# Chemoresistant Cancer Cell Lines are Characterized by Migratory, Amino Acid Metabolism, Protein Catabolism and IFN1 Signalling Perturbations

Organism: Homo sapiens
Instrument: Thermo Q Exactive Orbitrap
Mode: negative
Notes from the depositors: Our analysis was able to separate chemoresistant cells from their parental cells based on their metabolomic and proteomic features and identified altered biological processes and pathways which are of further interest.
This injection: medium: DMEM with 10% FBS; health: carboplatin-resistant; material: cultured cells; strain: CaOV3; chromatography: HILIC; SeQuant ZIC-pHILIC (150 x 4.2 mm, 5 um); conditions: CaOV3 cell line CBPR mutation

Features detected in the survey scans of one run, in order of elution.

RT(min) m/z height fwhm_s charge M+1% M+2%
14.23 959.7133 1.2e6 9 - - -
14.23 101.9888 1.1e6 82 - - -
14.23 664.3078 1.1e6 10 - - -
14.23 323.9049 8.9e5 31 - - -
14.23 134.9729 7.5e5 43 - - -
14.24 767.4154 2.3e6 14 - - -
14.24 441.8898 1.6e6 17 - - -
14.24 163.9633 1.4e6 92 - - -
14.24 948.7233 1.3e6 34 - - -
14.24 966.7602 1.2e6 24 - - -
14.24 988.7417 1.1e6 18 - - -
14.24 939.6945 1.1e6 7 - - -
14.24 633.7979 1.1e6 17 - - -
14.24 722.1423 8.8e5 6 - - -
14.24 1160.6272 8.8e5 25 - - -
14.24 591.8173 7.3e5 16 - - -
14.26 844.7245 4.8e6 41 - - -
14.26 950.6880 2.7e6 26 - - -
14.26 769.7690 2.3e6 35 - - -
14.26 282.0649 1.8e6 20 - - -
14.26 928.7150 1.5e6 27 - - -
14.26 955.7702 5.7e5 8 - - -
14.27 1098.6524 3.8e6 67 1 17 -
14.27 313.9174 1.7e6 87 - - -
14.27 1116.6369 1.5e6 24 - - -
14.27 1015.6728 1.3e6 24 - - -
14.27 745.8151 1.1e6 14 - - -
14.27 269.9276 5.8e5 11 - - -
14.29 641.8236 3.5e6 39 - - -
14.29 983.6703 2.2e6 31 - - -
14.29 379.8884 1.6e6 40 - - -
14.29 1120.6316 1.0e6 15 - - -
14.29 706.2965 8.9e5 12 - - -
14.29 761.2514 6.4e5 9 - - -
14.30 886.7251 3.3e6 36 - - -
14.30 417.8933 2.1e6 37 - - -
14.30 772.2432 1.4e6 33 - - -
14.30 486.8544 1.3e6 44 - - -
14.30 483.8656 1.3e6 55 - - -
14.30 362.8909 1.1e6 58 - - -
14.30 655.2889 1.1e6 29 - - -
14.30 1182.6274 8.2e5 10 - - -
14.30 561.3752 6.2e5 5 - - -
14.32 917.7223 1.3e6 15 - - -
14.32 981.6955 1.2e6 9 - - -
14.32 1089.6343 1.0e6 24 - - -
14.32 1037.6533 7.4e5 16 - - -
14.32 165.0404 6.8e5 8 - - -
14.33 658.8635 1.5e6 11 - - -
14.33 435.4016 1.2e6 8 - - -
14.33 689.8630 9.5e5 8 - - -
14.33 424.4114 9.3e5 7 - - -
14.33 753.8367 9.0e5 19 - - -
14.33 733.7772 7.6e5 14 - - -
14.33 314.7288 7.2e5 7 - - -
14.33 742.3025 7.1e5 6 - - -
14.33 124.9716 6.4e5 29 - - -
14.35 195.0507 3.2e6 12 - - -
14.35 212.8345 2.8e6 12 - - -
14.35 479.9083 2.6e6 13 - - -
14.35 992.6859 2.0e6 23 - - -
14.35 395.9256 1.3e6 15 - - -
14.35 490.8989 1.1e6 8 - - -
14.35 312.7307 9.7e5 10 - - -
14.35 977.7624 7.8e5 8 - - -
14.35 722.8355 7.4e5 10 - - -
14.35 466.4019 7.2e5 9 - - -
14.35 636.8810 6.7e5 14 - - -
14.36 192.0365 4.2e6 10 - - -
14.36 165.9732 3.0e6 65 - - -
14.36 100.0014 2.9e6 100 - - -
14.36 553.9189 2.6e6 11 - - -
14.36 469.9362 2.4e6 13 - - -
14.36 214.0442 2.0e6 11 - - -
14.36 742.8461 1.4e6 10 - - -
14.36 616.8723 1.3e6 16 - - -
14.36 413.4198 1.2e6 8 - - -
14.36 355.9193 1.2e6 34 - - -
14.36 227.7934 1.1e6 10 - - -
14.36 593.9109 1.1e6 7 - - -
14.36 795.8233 8.3e5 8 - - -
14.36 455.4114 8.2e5 9 - - -
14.36 99.0062 7.4e5 20 - - -
14.36 166.9644 6.2e5 19 - - -
14.38 298.0007 4.0e6 10 - - -
14.38 225.7957 3.3e6 13 - - -
14.38 363.9726 2.1e6 11 - - -
14.38 574.8812 2.0e6 17 - - -
14.38 341.9908 1.7e6 12 - - -
14.38 382.4191 1.5e6 15 - - -
14.38 425.9726 1.4e6 7 - - -
14.38 366.9049 1.3e6 12 - - -
14.38 448.9074 1.3e6 9 - - -
14.38 388.8864 1.2e6 11 - - -
14.38 547.8268 1.1e6 41 - - -
14.38 637.8999 1.0e6 6 - - -
14.38 659.8817 9.0e5 10 - - -
14.38 344.8779 8.9e5 28 - - -
14.38 532.8903 7.7e5 9 - - -
14.38 627.8177 6.7e5 8 - - -
